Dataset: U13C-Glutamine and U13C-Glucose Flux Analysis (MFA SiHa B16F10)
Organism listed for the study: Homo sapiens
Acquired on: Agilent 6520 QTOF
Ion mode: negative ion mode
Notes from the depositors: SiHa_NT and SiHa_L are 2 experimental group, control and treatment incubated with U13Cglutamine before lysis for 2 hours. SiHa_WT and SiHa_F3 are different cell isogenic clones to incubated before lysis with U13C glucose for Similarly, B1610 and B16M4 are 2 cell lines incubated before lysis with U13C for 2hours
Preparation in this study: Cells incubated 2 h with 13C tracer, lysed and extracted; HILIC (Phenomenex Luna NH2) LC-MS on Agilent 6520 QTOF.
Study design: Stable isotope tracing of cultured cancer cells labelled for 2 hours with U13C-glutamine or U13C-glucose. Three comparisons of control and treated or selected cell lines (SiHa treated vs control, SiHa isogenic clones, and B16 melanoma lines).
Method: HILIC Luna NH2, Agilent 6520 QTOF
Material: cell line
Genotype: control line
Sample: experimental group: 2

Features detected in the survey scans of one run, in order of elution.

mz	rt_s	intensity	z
526.934	1222	1.3e3	-
411.025	1223	1.1e3	-
520.916	1223	1.0e3	-
525.936	1225	1.9e3	-
486.981	1225	1.7e3	-
271.881	1225	1.1e3	-
212.914	1226	1.8e3	-
447.270	1226	1.3e3	-
328.048	1226	1.1e3	-
509.972	1227	2.3e3	-
410.019	1227	1.6e3	-
192.069	1227	1.3e3	-
158.928	1228	1.4e3	-
408.012	1229	2.5e3	-
402.995	1229	1.8e3	-
134.047	1229	1.7e3	-
308.835	1229	1.3e3	-
409.016	1229	1.2e3	-
504.941	1229	1.2e3	-
235.180	1229	1.0e3	-
490.987	1230	2.3e3	-
233.042	1230	1.7e3	-
310.089	1230	1.2e3	-
175.954	1230	1.1e3	-
453.019	1231	1.1e3	-
307.079	1232	1.9e3	-
565.924	1232	1.9e3	-
330.901	1232	1.2e3	-
260.912	1232	1.0e3	-
533.980	1232	1.0e3	-
549.948	1233	1.8e3	-
380.905	1233	1.2e3	-
264.004	1233	1.1e3	-
348.857	1233	1.0e3	-
216.918	1234	1.1e3	-
691.975	1235	1.6e3	-
528.959	1235	1.3e3	-
428.837	1235	1.3e3	-
1030.019	1235	1.2e3	-
514.948	1235	1.0e3	-
880.020	1236	2.9e3	1
233.045	1236	1.9e3	-
570.942	1236	1.7e3	-
448.000	1236	1.7e3	-
351.073	1236	1.3e3	-
453.017	1236	1.2e3	-
548.958	1237	3.4e3	-
346.055	1237	1.7e3	-
554.964	1237	1.1e3	-
263.476	1237	1.1e3	-
120.038	1239	2.6e3	-
1030.007	1239	1.5e3	-
255.232	1239	1.2e3	-
177.034	1239	1.2e3	-
208.934	1240	2.3e3	-
309.085	1240	1.4e3	-
260.915	1240	1.2e3	-
461.290	1240	1.0e3	-
150.941	1241	1.9e3	-
312.986	1241	1.4e3	-
191.020	1241	1.2e3	-
490.802	1242	1.4e3	-
196.993	1242	1.4e3	-
288.908	1244	2.1e3	-
214.913	1245	3.0e3	-
351.860	1245	1.3e3	-
204.913	1246	1.7e3	-
157.123	1246	1.4e3	-
208.069	1246	1.2e3	-
261.127	1246	1.0e3	-
351.072	1246	1.0e3	-
212.913	1247	2.2e3	-
198.957	1248	1.1e3	-
152.931	1248	1.0e3	-
318.887	1250	1.5e3	-
285.048	1250	1.2e3	-
174.057	1252	1.5e3	-
1041.048	1252	1.4e3	-
276.880	1253	1.4e3	-
249.020	1254	1.0e3	-
354.859	1255	1.5e3	-
442.865	1255	1.0e3	-
134.972	1256	2.4e3	-
236.865	1256	1.1e3	-
399.860	1257	1.0e3	-
214.913	1259	3.5e3	1
212.911	1259	2.1e3	-
1041.039	1259	1.2e3	-
134.934	1260	1.1e3	-
380.903	1261	1.2e3	-
255.233	1262	1.1e3	-
475.299	1263	1.0e3	-
311.901	1264	2.0e3	-
260.917	1264	1.2e3	-
288.910	1266	2.0e3	-
191.020	1266	1.3e3	-
271.880	1266	1.1e3	-
273.882	1267	2.6e3	-
233.045	1267	1.9e3	-
330.899	1269	1.2e3	-
